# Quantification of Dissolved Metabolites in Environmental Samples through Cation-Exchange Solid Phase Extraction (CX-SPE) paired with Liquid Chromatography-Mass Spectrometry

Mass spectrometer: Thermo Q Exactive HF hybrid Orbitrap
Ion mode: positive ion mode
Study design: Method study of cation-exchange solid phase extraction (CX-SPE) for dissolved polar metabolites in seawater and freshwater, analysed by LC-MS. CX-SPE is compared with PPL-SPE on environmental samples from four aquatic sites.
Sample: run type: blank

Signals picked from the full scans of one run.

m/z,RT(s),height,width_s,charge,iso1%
410.184,78,2.3e4,70,-,-
340.123,78,2.3e4,7,-,-
154.087,78,2.0e4,26,-,-
226.108,78,1.9e4,8,-,-
164.119,78,1.7e4,7,-,-
244.118,78,1.7e4,17,-,-
165.103,79,4.8e4,86,-,-
149.060,79,2.2e4,39,-,-
366.211,79,2.2e4,20,-,-
153.066,79,1.7e4,13,-,-
82.053,79,1.7e4,11,-,-
257.165,80,5.1e4,89,-,-
406.223,80,2.1e4,7,-,-
138.055,80,2.0e4,7,-,-
244.264,80,1.9e4,9,-,-
392.192,80,1.8e4,6,-,-
277.155,80,1.8e4,7,-,-
132.056,80,1.6e4,7,-,-
468.185,81,1.0e5,9,1,29
388.101,81,4.5e4,7,-,-
474.143,81,4.4e4,7,-,-
194.129,81,1.8e4,7,-,-
85.040,81,1.6e4,8,-,-
421.147,82,3.1e4,6,-,-
191.129,82,2.1e4,9,-,-
663.454,83,5.3e4,11,1,39
490.136,83,3.0e4,5,-,-
680.481,84,6.5e4,8,1,50
419.316,84,3.3e4,5,-,-
482.164,84,2.6e4,7,-,-
265.159,84,6.1e4,7,-,-
446.110,84,5.3e4,8,-,-
708.512,84,4.9e4,13,1,50
370.148,84,3.2e4,5,-,-
211.294,84,3.0e4,32,-,-
212.901,84,2.8e4,7,-,-
445.108,84,2.8e4,6,-,-
293.175,84,2.3e4,6,-,-
311.165,85,1.2e5,11,-,-
293.154,85,8.6e4,7,-,-
405.116,85,6.4e4,7,-,-
308.128,86,1.3e5,7,-,-
356.222,86,1.1e5,11,-,-
369.218,86,6.7e4,8,-,-
305.186,86,6.3e4,7,-,-
309.149,86,6.0e4,14,-,-
350.083,86,4.7e4,7,-,-
382.201,86,3.9e4,14,-,-
636.135,86,3.8e4,5,-,-
169.086,86,3.7e4,5,-,-
365.259,86,3.5e4,4,-,-
387.228,86,2.7e4,6,-,-
342.116,87,9.9e4,9,1,27
295.133,87,9.8e4,14,-,-
342.276,87,9.5e4,7,-,-
393.116,87,8.9e4,8,-,-
326.085,87,7.1e4,10,-,-
385.177,87,6.1e4,8,-,-
407.239,87,6.1e4,8,-,-
369.275,87,5.7e4,6,-,-
327.123,87,4.8e4,8,-,-
393.287,87,4.2e4,8,-,-
435.271,87,3.7e4,6,-,-
391.190,87,3.4e4,24,-,-
330.264,87,3.4e4,6,-,-
300.123,87,3.2e4,4,-,-
79.042,87,2.7e4,74,-,-
361.212,88,5.5e4,10,-,-
401.208,88,4.0e4,9,-,-
337.144,88,3.0e4,6,-,-
403.223,88,2.8e4,11,-,-
310.144,89,6.9e4,11,-,-
279.138,90,1.0e5,9,-,-
239.107,90,6.7e4,4,-,-
141.030,90,6.0e4,6,-,-
325.249,90,4.7e4,4,-,-
344.151,90,4.5e4,13,-,-
345.170,90,3.5e4,6,-,-
375.228,90,3.5e4,7,-,-
326.175,91,1.4e5,9,-,-
297.149,91,1.4e5,11,-,-
314.085,91,1.3e5,9,-,-
342.207,91,1.3e5,9,-,-
267.196,91,1.1e5,9,-,-
312.254,91,1.1e5,17,-,-
301.144,91,1.0e5,18,-,-
384.221,91,1.0e5,18,-,-
303.159,91,9.2e4,17,-,-
283.165,91,8.0e4,8,-,-
397.215,91,6.9e4,8,-,-
348.218,91,6.8e4,17,-,-
317.175,91,6.8e4,14,-,-
301.180,91,6.6e4,14,-,-
300.217,91,6.1e4,7,-,-
355.202,91,5.9e4,7,-,-
346.165,91,5.7e4,11,-,-
331.202,91,5.6e4,12,-,-
325.144,91,5.6e4,11,-,-
364.212,91,5.3e4,11,-,-
363.192,91,5.2e4,10,-,-
350.196,91,5.2e4,11,-,-
329.175,91,4.7e4,11,-,-
331.100,91,4.7e4,7,-,-
345.217,91,4.5e4,6,-,-
368.186,91,3.8e4,7,-,-
318.207,92,1.4e5,14,-,-
263.107,92,1.2e5,7,-,-
289.144,92,1.1e5,15,-,-
422.142,92,1.1e5,10,-,-
415.212,92,9.4e4,36,-,-
297.112,92,8.8e4,9,-,-
273.113,92,8.1e4,16,-,-
279.102,92,7.1e4,10,-,-
376.306,92,6.9e4,8,-,-
291.196,92,6.9e4,14,-,-
380.220,92,6.5e4,8,-,-
311.129,92,6.2e4,14,-,-
277.144,92,6.2e4,12,-,-
271.170,92,6.0e4,8,-,-
327.159,92,6.0e4,14,-,-
372.181,92,5.7e4,11,-,-
376.212,92,5.4e4,11,-,-
285.226,92,4.9e4,7,-,-
374.197,92,4.9e4,11,-,-
386.196,92,4.8e4,11,-,-
307.134,92,4.6e4,8,-,-
362.142,92,4.6e4,8,-,-
334.238,92,4.4e4,11,-,-
341.139,92,4.0e4,7,-,-
362.233,92,4.0e4,11,-,-
312.124,92,3.9e4,5,-,-
313.155,93,8.6e4,6,-,-
358.165,93,6.3e4,19,-,-
259.097,93,5.5e4,7,-,-
377.244,93,5.1e4,8,-,-
338.233,93,3.6e4,5,-,-
243.139,94,1.4e5,10,-,-
353.231,94,1.2e5,8,-,-
306.207,94,1.1e5,24,-,-
608.104,94,1.0e5,8,-,-
342.171,94,1.0e5,12,-,-
356.187,94,9.8e4,13,-,-
346.202,94,9.7e4,23,-,-
315.159,94,9.0e4,16,-,-
344.186,94,9.0e4,18,-,-
209.154,94,8.8e4,24,-,-
302.139,94,8.6e4,32,-,-
299.164,94,7.2e4,11,-,-
296.129,94,7.0e4,6,-,-
345.181,94,6.9e4,8,-,-
317.139,94,6.9e4,12,-,-
245.081,94,6.5e4,5,-,-
314.139,94,6.4e4,30,-,-
277.200,94,6.3e4,36,-,-
324.218,94,6.1e4,23,-,-
258.207,94,6.1e4,6,-,-
309.113,94,5.7e4,7,-,-
235.170,94,5.7e4,8,-,-
384.296,94,5.6e4,8,-,-
272.186,94,5.6e4,6,-,-
186.186,94,5.4e4,35,-,-
253.180,94,5.3e4,7,-,-
276.103,94,5.3e4,5,-,-
359.196,94,5.1e4,9,-,-
326.139,94,5.1e4,13,-,-
298.180,94,4.9e4,7,-,-
326.233,94,4.6e4,7,-,-
197.154,94,4.4e4,8,-,-
353.208,94,4.1e4,30,-,-
324.160,94,4.1e4,8,-,-
295.227,95,1.3e5,8,-,-
336.181,95,1.3e5,55,-,-
289.180,95,1.2e5,10,-,-
285.149,95,1.2e5,11,-,-
416.176,95,1.1e5,7,-,-
320.186,95,1.1e5,34,-,-
191.128,95,1.1e5,11,-,-
229.123,95,1.0e5,11,-,-
432.238,95,1.0e5,18,-,-
287.128,95,9.8e4,11,-,-
328.156,95,9.3e4,13,-,-
316.155,95,8.8e4,26,-,-
322.202,95,8.5e4,21,-,-
263.164,95,8.3e4,13,-,-
313.238,95,7.8e4,7,-,-
281.175,95,7.5e4,8,-,-
319.191,95,7.4e4,12,-,-
277.180,95,7.3e4,11,-,-
286.144,95,7.3e4,28,-,-
320.223,95,7.3e4,17,-,-
336.217,95,7.1e4,14,-,-
241.123,95,7.1e4,10,-,-
272.128,95,7.0e4,33,-,-
511.158,95,7.0e4,4,-,-
273.089,95,6.7e4,7,-,-
332.222,95,6.7e4,27,-,-
369.184,95,6.3e4,6,-,-
319.155,95,6.2e4,15,-,-
332.150,95,6.1e4,6,-,-
370.202,95,6.0e4,11,-,-
362.196,95,6.0e4,16,-,-
240.160,95,6.0e4,27,-,-
253.123,95,6.0e4,18,-,-
360.181,95,5.8e4,16,-,-
261.185,95,5.7e4,10,-,-
340.155,95,5.6e4,12,-,-
344.222,95,5.5e4,12,-,-
221.154,95,5.5e4,6,-,-
343.154,95,5.4e4,13,-,-
295.097,95,5.4e4,7,-,-
239.165,95,5.2e4,8,-,-
265.180,95,5.1e4,8,-,-
273.185,95,4.7e4,6,-,-
372.217,95,4.4e4,13,-,-
315.196,95,4.3e4,12,-,-
315.123,95,4.3e4,16,-,-
292.191,96,1.3e5,19,-,-
271.133,96,1.3e5,13,-,-
292.228,96,1.3e5,14,-,-
278.175,96,1.2e5,27,-,-
278.212,96,1.2e5,15,-,-
330.207,96,1.2e5,18,-,-
332.186,96,1.1e5,24,-,-
231.139,96,1.1e5,9,-,-
308.186,96,9.7e4,26,-,-
257.118,96,9.5e4,19,-,-
284.165,96,9.4e4,12,-,-
306.170,96,9.4e4,34,-,-
239.128,96,9.2e4,10,-,-
282.113,96,7.9e4,8,-,-
291.159,96,7.4e4,19,-,-
263.128,96,7.4e4,12,-,-
245.154,96,7.2e4,16,-,-
322.238,96,7.2e4,18,-,-
249.149,96,6.8e4,16,-,-
293.120,96,6.8e4,9,-,-
284.128,96,6.1e4,27,-,-
348.127,96,6.1e4,10,-,-
105.034,96,5.9e4,15,-,-
304.227,96,5.8e4,23,-,-
256.137,96,5.8e4,4,-,-
347.196,96,5.5e4,12,-,-
319.202,96,5.4e4,7,-,-
360.217,96,5.2e4,16,-,-
320.150,96,4.9e4,8,-,-
425.179,96,4.3e4,84,-,-
288.160,97,1.4e5,25,-,-
304.191,97,1.4e5,25,-,-
290.175,97,1.3e5,24,-,-
298.144,97,1.1e5,24,-,-
299.128,97,1.0e5,13,-,-
247.170,97,9.3e4,12,-,-
267.102,97,8.9e4,13,-,-
330.170,97,7.9e4,30,-,-
290.212,97,7.6e4,25,-,-
324.238,97,7.4e4,11,-,-
363.228,97,6.3e4,10,-,-
334.165,97,6.2e4,25,-,-
285.112,97,6.0e4,21,-,-
344.096,97,5.9e4,8,-,-
283.147,97,5.5e4,9,-,-
279.159,97,5.3e4,19,-,-
303.123,97,5.2e4,12,-,-
303.196,97,5.2e4,13,-,-
350.233,97,5.0e4,15,-,-
322.165,97,5.0e4,11,-,-
298.202,97,4.7e4,7,-,-
352.212,97,4.7e4,9,-,-
282.149,97,4.7e4,10,-,-
135.102,97,4.4e4,7,-,-
251.164,97,4.3e4,10,-,-
186.222,97,4.1e4,75,-,-
267.159,97,3.9e4,6,-,-
101.060,97,1.4e5,11,-,-
127.016,97,1.4e5,7,-,-
241.132,97,1.3e5,8,-,-
205.086,97,1.1e5,7,-,-
261.112,97,9.3e4,16,-,-
235.133,97,8.8e4,12,-,-
223.112,97,7.9e4,8,-,-
251.070,97,7.5e4,6,-,-
225.149,97,7.1e4,11,-,-
191.164,97,6.5e4,7,-,-
220.170,97,6.4e4,25,-,-
305.175,97,6.1e4,19,-,-
237.149,97,5.6e4,6,-,-
139.112,97,5.3e4,6,-,-
158.154,98,1.2e5,14,-,-
257.234,98,1.2e5,12,-,-
249.112,98,1.1e5,9,-,-
119.069,98,1.1e5,34,-,-
227.107,98,1.1e5,7,-,-
215.107,98,8.8e4,11,-,-
249.170,98,8.4e4,11,-,-
207.138,98,6.9e4,12,-,-
243.102,98,6.8e4,21,-,-
243.150,98,6.7e4,410,-,-
107.086,98,6.3e4,48,-,-
189.128,98,5.8e4,10,-,-
172.170,98,5.8e4,10,-,-
284.186,98,5.7e4,17,-,-
323.206,98,5.7e4,6,-,-
291.207,98,3.6e4,9,-,-
224.186,99,1.2e5,7,-,-
294.170,99,8.1e4,21,-,-
296.186,99,5.8e4,29,-,-
236.150,99,5.8e4,6,-,-
310.202,99,5.6e4,31,-,-
221.118,99,5.5e4,13,-,-
234.134,99,5.2e4,5,-,-
95.050,99,4.7e4,5,-,-
181.123,100,1.3e5,12,-,-
230.154,100,9.8e4,18,-,-
266.212,100,6.3e4,12,-,-
295.211,100,4.5e4,5,-,-
192.139,101,1.4e5,27,-,-
206.154,101,1.3e5,18,-,-
272.165,101,1.1e5,19,-,-
244.170,101,1.0e5,16,-,-
241.086,101,1.0e5,9,-,-
304.155,101,7.7e4,28,-,-
249.131,101,7.3e4,18,-,-
256.133,101,6.7e4,30,-,-
296.243,101,6.7e4,7,-,-
211.116,101,6.0e4,11,-,-
115.076,101,6.0e4,16,-,-
219.123,101,5.9e4,6,-,-
207.102,101,5.6e4,9,-,-
173.081,101,5.0e4,5,-,-
273.168,101,4.5e4,5,-,-
185.115,102,1.2e5,6,-,-
149.060,102,9.6e4,9,-,-
83.086,102,8.4e4,7,-,-
211.133,102,7.4e4,17,-,-
183.138,102,5.6e4,8,-,-
97.065,102,5.5e4,12,-,-
209.118,102,4.6e4,7,-,-
208.191,103,1.4e5,7,-,-
101.097,103,1.1e5,5,-,-
123.081,103,7.1e4,48,-,-
235.097,103,4.5e4,10,-,-
65.027,103,3.8e4,5,-,-
218.154,104,1.3e5,17,-,-
342.080,104,1.3e5,9,-,-
203.107,104,1.3e5,15,-,-
211.079,104,1.1e5,9,-,-
237.131,104,8.5e4,11,-,-
242.118,104,8.4e4,16,-,-
193.123,104,7.7e4,15,-,-
296.222,104,6.9e4,20,-,-
215.147,104,5.6e4,9,-,-
257.165,104,5.5e4,31,-,-
266.176,105,1.4e5,25,-,-
258.149,105,1.2e5,17,-,-
252.160,105,1.0e5,26,-,-
235.075,105,8.6e4,6,-,-
89.072,105,7.1e4,12,-,-
169.123,105,6.9e4,5,-,-
213.160,105,6.9e4,16,-,-
195.138,105,6.9e4,22,-,-
227.164,105,6.6e4,11,-,-
290.139,105,6.3e4,44,-,-
264.102,105,6.1e4,8,-,-
247.097,105,6.1e4,12,-,-
288.228,105,5.7e4,4,-,-
382.441,105,5.7e4,21,-,-
258.185,105,5.5e4,10,-,-
241.199,105,5.5e4,9,-,-
225.196,105,5.4e4,12,-,-
242.212,105,5.3e4,16,-,-
348.181,105,5.0e4,26,-,-
215.184,105,4.8e4,7,-,-
213.131,105,4.5e4,8,-,-
234.186,105,4.5e4,7,-,-
281.196,105,4.5e4,8,-,-
173.165,106,1.3e5,10,-,-
248.128,106,1.3e5,25,-,-
202.123,106,1.3e5,19,-,-
253.086,106,1.2e5,10,-,-
276.160,106,1.2e5,30,-,-
216.139,106,1.0e5,16,-,-
237.169,106,9.7e4,11,-,-
151.112,106,5.8e4,19,-,-
289.249,106,5.8e4,7,-,-
230.085,106,4.8e4,6,-,-
128.082,106,3.9e4,30,-,-
232.133,107,1.4e5,22,-,-
91.055,107,1.3e5,47,-,-
302.244,107,1.3e5,9,-,-
252.196,107,1.2e5,15,-,-
155.107,107,9.9e4,15,-,-
223.116,107,9.6e4,13,-,-
520.334,107,8.0e4,14,-,-
254.175,107,7.4e4,34,-,-
288.123,107,6.6e4,19,-,-
277.155,107,5.9e4,34,-,-
207.084,107,4.9e4,8,-,-
119.086,107,4.7e4,21,-,-
193.069,107,4.5e4,6,-,-
166.975,107,4.5e4,15,-,-
